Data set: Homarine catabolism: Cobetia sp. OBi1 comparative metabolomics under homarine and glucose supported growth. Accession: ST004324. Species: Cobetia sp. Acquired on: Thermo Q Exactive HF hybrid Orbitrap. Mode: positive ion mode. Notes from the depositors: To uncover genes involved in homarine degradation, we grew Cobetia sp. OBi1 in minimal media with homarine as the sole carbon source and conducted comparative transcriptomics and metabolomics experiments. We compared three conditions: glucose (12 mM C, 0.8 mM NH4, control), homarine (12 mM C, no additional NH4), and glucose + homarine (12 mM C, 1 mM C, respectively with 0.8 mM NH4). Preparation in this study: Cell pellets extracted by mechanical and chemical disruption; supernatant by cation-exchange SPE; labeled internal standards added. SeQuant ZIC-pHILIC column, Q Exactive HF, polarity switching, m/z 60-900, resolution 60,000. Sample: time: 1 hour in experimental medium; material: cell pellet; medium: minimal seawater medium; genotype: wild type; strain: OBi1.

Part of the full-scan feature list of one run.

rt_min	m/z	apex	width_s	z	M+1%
10.46	315.301	8.9e3	23	-	-
10.46	226.995	8.6e3	9	-	-
10.46	206.028	7.9e3	7	-	-
10.46	216.979	7.7e3	11	-	-
10.48	203.139	8.2e4	12	-	-
10.48	244.079	5.3e4	10	-	-
10.48	186.953	4.2e4	28	-	-
10.48	272.970	4.1e4	39	-	-
10.48	365.105	3.2e4	40	-	-
10.48	230.248	2.7e4	55	-	-
10.48	214.984	2.6e4	21	-	-
10.48	294.952	2.2e4	36	-	-
10.48	283.040	1.7e4	9	-	-
10.48	188.948	1.4e4	24	-	-
10.48	312.117	1.3e4	12	-	-
10.48	469.938	1.2e4	28	-	-
10.48	124.100	1.0e4	11	-	-
10.48	111.081	1.0e4	42	-	-
10.48	316.188	9.2e3	30	-	-
10.48	156.102	9.0e3	15	-	-
10.48	318.300	7.9e3	8	-	-
10.50	177.087	4.5e4	14	-	-
10.50	184.046	4.5e4	12	-	-
10.50	181.015	3.2e4	39	-	-
10.50	200.968	2.3e4	20	-	-
10.50	158.081	2.2e4	19	-	-
10.50	236.073	2.0e4	44	-	-
10.50	183.010	1.4e4	29	-	-
10.50	151.097	1.0e4	24	-	-
10.50	304.114	9.6e3	8	-	-
10.50	405.098	8.8e3	6	-	-
10.50	208.170	8.7e3	4	-	-
10.50	166.086	8.1e3	19	-	-
10.51	165.051	4.7e4	15	-	-
10.51	281.030	4.1e4	9	-	-
10.51	385.004	3.2e4	12	-	-
10.51	261.121	2.7e4	38	-	-
10.51	178.058	1.9e4	15	-	-
10.51	164.971	1.6e4	40	-	-
10.53	198.097	3.9e4	12	-	-
10.53	179.056	2.5e4	9	-	-
10.53	181.028	9.8e3	7	-	-
10.53	302.071	9.5e3	8	-	-
10.53	204.142	9.3e3	5	-	-
10.55	178.986	5.5e4	43	-	-
10.55	94.042	2.7e4	10	-	-
10.55	307.026	2.6e4	9	-	-
10.55	288.069	1.8e4	7	-	-
10.55	164.092	1.2e4	13	-	-
10.55	154.134	9.1e3	9	-	-
10.56	283.090	8.8e4	9	-	-
10.56	241.029	7.7e4	5	-	-
10.56	162.009	4.6e4	47	-	-
10.56	209.013	2.8e4	33	-	-
10.56	509.110	2.6e4	4	-	-
10.56	140.057	2.6e4	38	-	-
10.56	670.254	1.9e4	7	-	-
10.56	161.128	1.5e4	15	-	-
10.56	199.181	1.5e4	47	-	-
10.56	243.098	1.4e4	7	-	-
10.56	106.046	1.1e4	17	-	-
10.56	226.128	1.1e4	14	-	-
10.56	79.990	1.1e4	39	-	-
10.56	268.104	1.1e4	5	-	-
10.56	113.060	9.5e3	8	-	-
10.58	149.013	3.8e4	51	-	-
10.58	246.243	2.1e4	55	-	-
10.58	329.025	2.0e4	7	-	-
10.58	109.076	1.8e4	31	-	-
10.58	75.094	1.5e4	50	-	-
10.58	275.278	1.4e4	22	-	-
10.58	323.022	1.3e4	5	-	-
10.58	399.110	1.2e4	7	-	-
10.60	60.058	6.0e4	28	-	-
10.60	306.166	3.4e4	10	-	-
10.60	135.076	3.0e4	54	-	-
10.60	147.055	2.9e4	49	-	-
10.60	112.087	2.5e4	46	-	-
10.60	168.032	2.4e4	11	-	-
10.60	400.999	1.9e4	5	-	-
10.60	541.049	1.9e4	5	-	-
10.60	487.128	1.7e4	4	-	-
10.60	319.161	1.6e4	12	-	-
10.60	324.077	1.4e4	43	-	-
10.60	270.118	1.4e4	4	-	-
10.60	152.057	1.2e4	22	-	-
10.60	119.083	9.0e3	48	-	-
10.61	581.131	8.6e4	7	1	18
10.61	263.070	5.7e4	8	-	-
10.61	269.035	3.6e4	41	-	-
10.61	93.045	3.3e4	27	-	-
10.61	413.987	2.4e4	42	-	-
10.61	262.112	2.1e4	10	-	-
10.61	180.044	1.9e4	50	-	-
10.61	158.154	1.9e4	50	-	-
10.61	89.071	1.8e4	52	-	-
10.61	91.055	1.8e4	10	-	-
10.61	597.104	1.7e4	6	-	-
10.61	429.016	1.7e4	10	-	-
10.61	124.042	1.5e4	8	-	-
10.61	247.129	1.3e4	5	-	-
10.61	288.290	1.2e4	49	-	-
10.61	109.101	9.6e3	47	-	-
10.61	113.079	9.5e3	49	-	-
10.61	189.020	8.9e3	6	-	-
10.63	132.066	5.6e4	9	-	-
10.63	176.092	3.2e4	23	-	-
10.63	436.112	3.0e4	8	-	-
10.63	133.134	1.8e4	46	-	-
10.63	262.148	1.7e4	6	-	-
10.63	195.122	1.6e4	51	-	-
10.63	342.169	1.5e4	6	-	-
10.63	201.087	1.4e4	7	-	-
10.63	173.128	1.3e4	43	-	-
10.63	212.212	1.1e4	46	-	-
10.63	217.089	9.9e3	6	-	-
10.64	144.077	4.9e4	26	-	-
10.64	575.122	2.4e4	6	-	-
10.64	178.071	1.9e4	8	-	-
10.64	185.042	1.5e4	6	-	-
10.64	144.138	1.5e4	48	-	-
10.64	248.077	1.1e4	8	-	-
10.64	207.124	9.5e3	4	-	-
10.66	60.058	8.3e4	4	-	-
10.66	330.140	7.9e4	10	-	-
10.66	91.052	4.3e4	11	-	-
10.66	637.125	4.1e4	19	-	-
10.66	495.113	3.9e4	6	-	-
10.66	138.066	2.3e4	54	-	-
10.66	356.155	2.2e4	9	-	-
10.66	73.040	2.0e4	8	-	-
10.66	328.187	1.6e4	13	-	-
10.66	61.061	1.4e4	11	-	-
10.66	191.111	1.4e4	19	-	-
10.66	141.114	1.4e4	53	-	-
10.68	94.066	5.7e4	76	-	-
10.68	125.107	2.7e4	56	-	-
10.68	92.071	2.7e4	49	-	-
10.68	827.214	2.4e4	9	-	-
10.68	316.149	2.2e4	7	-	-
10.68	108.081	1.5e4	33	-	-
10.68	329.280	1.4e4	18	-	-
10.69	252.144	8.4e4	60	-	-
10.69	340.036	4.9e4	11	-	-
10.69	114.055	3.9e4	22	-	-
10.69	98.032	3.1e4	9	-	-
10.69	257.153	2.5e4	10	-	-
10.69	157.061	2.1e4	6	-	-
10.69	146.092	1.5e4	34	-	-
10.69	100.040	1.5e4	13	-	-
10.71	98.097	5.2e4	77	-	-
10.71	134.100	3.8e4	9	-	-
10.71	396.395	2.1e4	7	-	-
10.72	69.034	5.0e4	8	-	-
10.72	143.154	3.9e4	65	-	-
10.72	313.143	2.7e4	61	-	-
10.72	118.123	2.2e4	57	-	-
10.74	107.034	6.2e4	9	-	-
10.74	99.044	5.8e4	11	-	-
10.74	98.060	3.9e4	18	-	-
10.74	391.284	2.9e4	59	-	-
10.74	93.041	2.6e4	36	-	-
10.74	63.064	2.0e4	32	-	-
10.75	138.055	4.2e4	24	-	-
10.77	82.066	5.7e4	13	-	-
10.77	179.074	5.1e4	10	-	-
10.77	75.056	5.0e4	69	-	-
10.77	103.956	4.5e4	55	-	-
10.77	332.083	3.8e4	14	-	-
10.77	130.086	3.5e4	67	-	-
10.77	270.148	2.7e4	13	-	-
10.77	98.985	1.9e4	11	-	-
10.78	226.999	4.7e4	15	-	-
10.80	130.436	6.3e4	8	-	-
10.80	105.045	4.3e4	14	-	-
10.80	88.051	4.3e4	68	-	-
10.80	81.034	3.5e4	8	-	-
10.81	177.055	7.2e4	63	-	-
10.81	129.665	6.0e4	11	-	-
10.81	94.045	5.3e4	57	-	-
10.81	190.050	4.6e4	26	-	-
10.81	93.022	4.5e4	11	-	-
10.81	397.057	3.7e4	7	-	-
10.81	85.053	2.7e4	7	-	-
10.83	112.040	7.6e4	13	-	-
10.83	158.165	5.1e4	7	-	-
10.83	95.013	3.9e4	10	-	-
10.83	69.045	3.3e4	16	-	-
10.84	85.042	5.8e4	13	-	-
10.84	172.073	5.1e4	8	-	-
10.84	129.971	3.4e4	5	-	-
10.84	130.127	2.9e4	5	-	-
10.86	136.062	5.0e4	9	-	-
10.86	166.065	4.3e4	7	-	-
10.86	543.126	4.0e4	5	-	-
10.86	103.059	3.4e4	11	-	-
10.89	90.092	7.3e4	70	-	-
10.89	358.164	5.1e4	7	-	-
10.89	106.053	4.7e4	18	-	-
10.89	312.117	4.3e4	10	-	-
10.91	355.934	8.8e4	14	-	-
10.91	225.207	5.6e4	53	-	-
10.92	185.032	8.3e4	5	-	-
10.92	91.030	5.6e4	64	-	-
10.94	313.050	8.7e4	10	-	-
10.94	216.086	8.2e4	76	-	-
10.94	110.060	7.2e4	71	-	-
10.94	274.274	7.1e4	112	-	-
10.94	114.079	5.3e4	4	-	-
10.97	96.081	8.3e4	86	-	-
11.00	114.079	8.2e4	14	-	-
11.04	136.087	8.1e4	12	-	-
11.06	411.989	8.2e4	32	-	-
11.06	60.067	5.9e4	15	-	-
11.12	268.085	6.2e4	9	-	-
11.13	338.342	6.5e4	25	-	-
11.15	203.053	8.1e4	6	-	-
11.15	226.997	6.4e4	7	-	-
11.18	88.040	6.1e4	11	-	-
11.18	207.018	6.0e4	10	-	-
11.18	62.982	4.6e4	6	-	-
11.20	84.058	7.6e4	26	-	-
11.20	193.002	6.4e4	11	-	-
11.20	150.013	4.5e4	5	-	-
11.20	391.284	2.5e4	8	-	-
11.20	140.057	2.5e4	7	-	-
11.21	189.123	3.8e4	7	-	-
11.21	341.104	3.7e4	10	-	-
11.21	92.071	3.1e4	13	-	-
11.21	429.016	2.6e4	9	-	-
11.21	124.041	2.3e4	10	-	-
11.23	234.035	3.4e4	5	-	-
11.23	89.035	2.4e4	10	-	-
11.23	97.992	2.2e4	6	-	-
11.24	239.139	7.8e4	14	-	-
11.24	228.027	7.3e4	9	-	-
11.24	157.080	5.0e4	17	-	-
11.24	354.099	3.2e4	10	-	-
11.24	276.119	1.9e4	4	-	-
11.24	127.087	1.7e4	5	-	-
11.24	339.264	1.7e4	7	-	-
11.26	316.023	3.4e4	6	-	-
11.26	339.066	1.7e4	7	-	-
11.26	71.050	1.2e4	4	-	-
11.31	453.101	6.6e4	8	-	-
11.31	337.124	6.2e4	9	-	-
11.31	407.080	2.1e4	5	-	-
11.33	260.027	8.7e4	14	-	-
11.33	112.051	8.6e4	5	-	-
11.33	294.040	8.1e4	11	-	-
11.33	112.087	7.4e4	4	-	-
11.33	127.050	4.8e4	20	-	-
11.33	60.067	4.4e4	7	-	-
11.33	138.066	3.6e4	7	-	-
11.33	475.083	3.1e4	5	-	-
11.33	95.086	2.6e4	10	-	-
11.34	355.934	7.9e4	23	-	-
11.34	132.102	5.7e4	78	-	-
11.34	254.019	4.8e4	13	-	-
11.34	98.985	4.5e4	13	-	-
11.34	339.077	4.4e4	12	-	-
11.34	122.071	4.2e4	7	-	-
11.34	125.082	3.5e4	5	-	-
11.34	130.086	3.5e4	14	-	-
11.34	100.087	3.2e4	8	-	-
11.34	125.108	2.9e4	11	-	-
11.34	91.051	2.7e4	8	-	-
11.34	106.052	2.1e4	5	-	-
11.36	195.003	8.4e4	13	-	-
11.36	96.056	7.0e4	14	-	-
11.36	317.095	5.3e4	23	-	-
11.36	69.045	5.2e4	6	-	-
11.36	120.056	3.9e4	5	-	-
11.36	219.134	2.2e4	8	-	-
11.37	147.927	5.4e4	5	-	-
11.37	101.108	1.9e4	13	-	-
11.39	147.965	5.7e4	19	-	-
11.39	144.138	3.9e4	10	-	-
11.39	325.997	3.2e4	6	-	-
11.39	115.087	3.0e4	15	-	-
11.40	226.994	5.7e4	16	-	-
11.40	768.121	4.2e4	18	-	-
11.40	95.050	3.4e4	11	-	-
11.42	88.113	8.6e4	42	-	-
11.42	127.073	7.5e4	65	-	-
11.42	61.048	5.4e4	20	-	-
11.42	130.436	4.7e4	14	-	-
11.42	89.080	4.7e4	125	-	-
11.42	105.045	4.0e4	25	-	-
11.42	91.042	3.0e4	19	-	-
11.42	252.144	2.7e4	18	-	-
11.43	304.015	6.4e4	16	-	-
11.43	251.009	4.6e4	13	-	-
11.43	79.042	4.1e4	11	-	-
11.43	86.097	3.3e4	11	-	-
11.45	103.956	5.1e4	49	-	-
11.45	464.136	4.3e4	11	-	-
11.46	252.083	7.9e4	17	-	-
11.46	148.154	5.0e4	12	-	-
11.46	459.077	4.3e4	15	-	-
11.46	212.074	3.7e4	10	-	-
11.46	230.248	3.7e4	10	-	-
11.46	313.144	3.0e4	19	-	-
11.46	304.186	3.0e4	7	-	-
11.48	398.041	8.6e4	21	-	-
11.48	180.159	7.2e4	15	-	-
11.48	594.400	5.8e4	11	-	-
11.48	351.033	5.2e4	12	-	-
11.48	91.030	5.1e4	102	-	-
11.48	290.269	4.6e4	26	-	-
11.48	201.087	4.2e4	8	-	-
11.48	132.057	4.1e4	17	-	-
11.48	129.665	4.1e4	13	-	-
11.48	83.845	3.2e4	12	-	-
11.49	166.139	4.9e4	15	-	-
11.49	112.040	4.6e4	13	-	-
11.49	736.274	4.1e4	10	-	-
11.49	211.057	4.0e4	19	-	-
11.49	103.087	3.4e4	23	-	-
11.49	112.051	3.0e4	16	-	-
11.51	501.213	8.4e4	14	-	-
11.51	359.148	5.7e4	17	-	-
11.51	148.194	4.9e4	10	-	-
11.51	88.051	4.7e4	144	-	-
11.51	325.997	3.3e4	8	-	-
11.51	103.052	2.8e4	10	-	-
11.51	91.055	2.5e4	11	-	-
11.53	132.077	5.6e4	16	-	-
11.53	68.050	4.8e4	10	-	-
11.53	105.068	4.7e4	8	-	-
11.53	106.053	3.0e4	77	-	-
11.54	90.092	8.1e4	147	-	-
11.54	490.177	7.7e4	13	-	-
11.54	360.150	6.0e4	19	-	-
11.54	249.108	5.7e4	15	-	-
11.54	121.095	2.8e4	30	-	-
11.54	248.020	1.7e4	10	-	-
11.56	299.056	6.6e4	20	-	-
11.56	300.048	6.0e4	16	-	-
11.56	371.187	5.7e4	15	-	-
11.56	546.181	3.6e4	11	-	-
11.56	381.079	2.1e4	12	-	-
11.56	63.064	1.9e4	30	-	-
11.56	361.059	1.9e4	8	-	-
11.57	580.195	2.5e4	10	-	-
11.57	117.103	2.1e4	22	-	-
11.57	186.017	2.0e4	10	-	-
11.57	61.061	1.6e4	18	-	-
11.59	105.954	2.4e4	17	-	-
11.61	379.150	4.1e4	16	-	-
11.61	545.095	2.4e4	6	-	-
11.61	354.051	2.3e4	12	-	-
11.61	330.073	1.7e4	17	-	-
11.62	158.077	5.6e4	33	-	-
11.62	339.078	4.3e4	9	-	-
11.62	149.103	3.1e4	31	-	-
11.62	172.116	2.5e4	70	-	-
11.62	392.117	2.4e4	8	-	-
11.62	285.119	2.3e4	8	-	-
11.62	731.302	2.2e4	6	-	-
11.65	588.233	1.8e4	8	-	-
11.65	118.073	1.7e4	30	-	-
11.65	257.054	1.5e4	7	-	-
11.65	431.014	1.5e4	12	-	-
11.65	323.145	1.3e4	7	-	-
11.65	270.148	1.2e4	7	-	-
11.67	126.055	3.9e4	11	-	-
11.67	278.135	3.5e4	7	-	-
11.67	596.220	2.5e4	7	-	-
11.67	156.964	2.1e4	10	-	-
11.67	234.941	2.1e4	12	-	-
11.67	60.067	1.9e4	18	-	-
11.67	131.162	1.3e4	30	-	-
11.67	116.144	1.2e4	31	-	-
11.67	394.146	1.2e4	6	-	-
11.69	384.115	5.3e4	11	-	-
11.69	246.117	4.7e4	16	-	-
11.69	98.060	4.7e4	14	-	-
11.69	325.062	2.7e4	12	-	-
11.69	384.206	2.7e4	9	-	-
11.69	461.138	1.9e4	6	-	-
11.69	205.119	1.6e4	9	-	-
11.69	281.134	1.4e4	7	-	-
11.69	252.940	1.4e4	11	-	-
11.69	96.064	1.4e4	68	-	-
11.69	275.278	1.3e4	10	-	-
11.69	167.140	1.2e4	23	-	-
11.69	324.077	1.1e4	19	-	-
11.70	488.202	6.4e4	7	-	-
11.70	258.038	6.1e4	9	-	-
11.70	84.058	5.5e4	57	-	-
11.70	166.139	4.8e4	39	-	-
11.70	212.959	2.2e4	12	-	-
11.70	532.165	2.0e4	10	-	-
11.70	264.046	2.0e4	7	-	-
11.70	353.119	1.9e4	4	-	-
11.70	115.050	1.5e4	12	-	-
11.70	178.123	1.3e4	6	-	-
11.70	335.979	1.2e4	7	-	-
11.70	134.096	1.2e4	15	-	-
